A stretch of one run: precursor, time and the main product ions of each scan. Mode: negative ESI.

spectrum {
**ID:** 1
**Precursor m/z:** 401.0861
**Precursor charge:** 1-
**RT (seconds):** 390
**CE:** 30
# m/e  Abund
56.912  12
94.997  21
96.992  92
105.018  67
133.013  14
155.014  100
175.021  27
197.989  13
262.851  15
274.185  13
284.738  17
287.849  16
298.824  15
329.048  20
}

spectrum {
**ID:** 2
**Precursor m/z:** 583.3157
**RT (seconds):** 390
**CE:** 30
# m/e  Abund
59.013  3
61.988  17
78.959  2
96.960  21
124.913  2
152.996  2
196.038  12
200.001  2
288.293  100
300.122  2
485.338  34
}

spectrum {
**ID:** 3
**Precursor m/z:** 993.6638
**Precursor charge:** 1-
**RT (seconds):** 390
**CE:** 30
# m/e  Abund
93.991  4
196.038  7
255.841  5
288.292  100
329.089  5
485.339  31
}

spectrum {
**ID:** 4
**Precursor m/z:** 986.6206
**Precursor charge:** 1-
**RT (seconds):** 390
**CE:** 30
# m/e  Abund
88.110  7
137.846  7
281.249  91
285.254  8
288.293  100
350.801  7
365.295  7
389.074  6
410.371  7
478.295  29
485.337  37
774.096  8
}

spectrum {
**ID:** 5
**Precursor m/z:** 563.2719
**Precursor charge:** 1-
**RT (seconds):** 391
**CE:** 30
# m/e  Abund
61.988  29
78.959  3
103.050  3
196.039  13
281.248  100
282.252  6
288.293  10
350.309  3
478.295  22
479.296  4
563.272  12
}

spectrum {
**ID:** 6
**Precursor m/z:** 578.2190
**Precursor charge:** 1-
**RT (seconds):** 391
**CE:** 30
# m/e  Abund
78.959  60
115.921  22
141.960  25
151.013  13
152.996  92
185.003  13
196.895  53
281.249  77
282.253  18
542.195  15
578.218  100
}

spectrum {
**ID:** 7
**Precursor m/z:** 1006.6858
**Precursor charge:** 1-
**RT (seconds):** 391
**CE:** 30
# m/e  Abund
135.921  10
192.920  13
288.293  100
313.009  11
475.544  11
485.336  52
}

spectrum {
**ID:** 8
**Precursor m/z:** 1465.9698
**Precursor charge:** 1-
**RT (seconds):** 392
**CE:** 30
# m/e  Abund
68.002  63
107.018  68
123.083  74
135.867  72
281.249  92
288.295  80
508.570  71
937.033  92
1214.827  100
1309.503  95
}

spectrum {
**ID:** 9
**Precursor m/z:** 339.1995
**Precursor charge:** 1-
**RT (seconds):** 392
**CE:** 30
# m/e  Abund
163.113  1
176.088  1
183.012  8
339.200  100
}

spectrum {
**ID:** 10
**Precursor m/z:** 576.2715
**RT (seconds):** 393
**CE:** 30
# m/e  Abund
78.959  3
96.960  13
96.969  3
196.038  9
281.249  100
421.191  2
478.295  27
485.780  2
}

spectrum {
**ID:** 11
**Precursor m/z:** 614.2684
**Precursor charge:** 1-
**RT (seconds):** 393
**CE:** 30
# m/e  Abund
87.939  3
103.876  3
125.143  3
154.992  3
196.038  13
281.219  5
281.249  100
432.486  3
456.090  3
478.294  37
504.283  3
546.283  4
}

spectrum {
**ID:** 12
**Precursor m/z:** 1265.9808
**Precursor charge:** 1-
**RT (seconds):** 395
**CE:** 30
# m/e  Abund
78.035  78
86.991  73
185.135  80
614.592  98
731.287  100
760.323  91
}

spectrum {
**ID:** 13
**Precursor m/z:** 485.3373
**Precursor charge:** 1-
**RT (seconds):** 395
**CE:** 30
# m/e  Abund
78.959  4
140.012  3
196.038  10
288.293  100
485.338  16
}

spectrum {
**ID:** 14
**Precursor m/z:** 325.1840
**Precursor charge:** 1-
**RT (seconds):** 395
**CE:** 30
# m/e  Abund
63.034  1
64.901  1
77.948  1
92.075  2
102.111  2
134.087  2
152.160  2
183.012  7
273.167  2
325.184  100
}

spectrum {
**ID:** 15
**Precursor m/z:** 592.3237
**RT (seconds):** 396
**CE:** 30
# m/e  Abund
78.959  4
96.960  3
96.970  16
112.986  77
224.069  7
307.264  100
325.889  4
442.457  4
532.341  43
}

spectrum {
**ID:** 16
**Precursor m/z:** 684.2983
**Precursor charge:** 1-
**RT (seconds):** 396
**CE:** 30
# m/e  Abund
78.959  14
152.996  44
157.199  8
241.012  54
283.265  100
289.951  7
315.050  12
358.878  9
599.320  92
}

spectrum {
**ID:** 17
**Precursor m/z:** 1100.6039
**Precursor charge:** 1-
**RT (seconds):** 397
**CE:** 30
# m/e  Abund
129.130  15
151.056  17
152.996  63
241.013  23
281.248  17
283.264  61
362.839  17
472.576  15
494.542  18
599.318  100
629.570  19
695.084  19
766.989  20
}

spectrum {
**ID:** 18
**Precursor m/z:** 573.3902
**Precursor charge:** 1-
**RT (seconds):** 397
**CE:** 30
# m/e  Abund
78.959  2
224.069  6
288.293  100
288.326  2
513.369  35
}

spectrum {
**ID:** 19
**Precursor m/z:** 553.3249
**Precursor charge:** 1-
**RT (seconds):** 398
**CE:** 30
# m/e  Abund
71.949  2
78.959  2
140.011  3
196.038  8
226.016  2
288.293  100
485.337  35
537.167  2
}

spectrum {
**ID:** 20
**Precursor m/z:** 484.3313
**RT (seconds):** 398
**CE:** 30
# m/e  Abund
78.959  2
88.915  2
140.012  3
153.149  2
196.039  9
214.049  3
287.286  100
288.293  39
484.334  14
}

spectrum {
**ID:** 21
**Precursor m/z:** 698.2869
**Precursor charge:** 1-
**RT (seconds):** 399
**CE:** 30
# m/e  Abund
61.988  100
66.097  2
77.073  2
122.885  3
149.077  3
280.923  3
281.250  3
302.117  3
314.785  3
397.256  3
430.708  3
541.032  3
600.323  3
617.496  3
688.813  3
}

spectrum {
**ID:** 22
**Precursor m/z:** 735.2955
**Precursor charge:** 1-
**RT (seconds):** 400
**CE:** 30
# m/e  Abund
75.901  10
90.014  9
130.065  9
152.996  44
241.012  24
283.263  82
315.051  18
599.317  100
684.110  14
}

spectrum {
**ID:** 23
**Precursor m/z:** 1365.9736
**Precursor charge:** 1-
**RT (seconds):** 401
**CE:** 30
# m/e  Abund
53.063  49
144.989  64
145.085  65
477.658  76
751.757  85
840.196  98
1035.442  100
1299.519  86
}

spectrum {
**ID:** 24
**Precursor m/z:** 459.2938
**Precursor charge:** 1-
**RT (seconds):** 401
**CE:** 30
# m/e  Abund
51.035  3
56.910  2
150.015  3
308.264  4
373.183  11
459.293  100
}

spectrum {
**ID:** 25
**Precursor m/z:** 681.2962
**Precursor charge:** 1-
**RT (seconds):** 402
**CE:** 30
# m/e  Abund
78.959  59
100.983  23
121.919  26
139.880  25
148.107  25
186.939  23
383.319  29
482.293  26
681.297  100
}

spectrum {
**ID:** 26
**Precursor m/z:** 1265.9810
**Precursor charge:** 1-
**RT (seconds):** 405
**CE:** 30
# m/e  Abund
401.374  77
453.077  86
768.668  86
771.125  100
}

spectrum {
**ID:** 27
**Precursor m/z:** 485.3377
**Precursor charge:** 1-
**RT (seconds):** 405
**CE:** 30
# m/e  Abund
78.959  5
140.012  3
196.038  9
288.269  2
288.293  100
485.337  15
}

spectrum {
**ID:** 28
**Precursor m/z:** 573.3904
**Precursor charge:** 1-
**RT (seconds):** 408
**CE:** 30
# m/e  Abund
75.893  3
77.029  2
127.029  3
224.069  5
288.293  100
416.910  4
513.372  35
}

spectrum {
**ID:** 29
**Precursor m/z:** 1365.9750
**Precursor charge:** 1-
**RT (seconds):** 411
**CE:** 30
# m/e  Abund
77.076  85
91.902  73
115.073  100
145.891  89
305.075  90
396.005  92
430.288  97
646.929  98
}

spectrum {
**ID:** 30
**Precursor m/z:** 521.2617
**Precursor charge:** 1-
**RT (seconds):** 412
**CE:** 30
# m/e  Abund
61.085  4
61.988  31
78.959  36
84.945  5
112.854  5
140.012  23
196.038  33
239.239  27
361.825  5
436.284  100
437.284  9
521.259  17
}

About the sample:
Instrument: Thermo Q Exactive Orbitrap
Study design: Heart lipidomics of wild type and CHCHD10 S55L heterozygous knock-in mice fed a control or high fat diet from in utero until 75 days. The study tests how high fat diet alters the heart lipid profile in mutant versus wild type mice.
Run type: pooled QC
Method: negative mode
Sample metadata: treatment: Control Diet; chromatography: Reversed phase; Imtakt Cadenza CD-C18 (150 x 2.1mm, 3um); material: Heart
Data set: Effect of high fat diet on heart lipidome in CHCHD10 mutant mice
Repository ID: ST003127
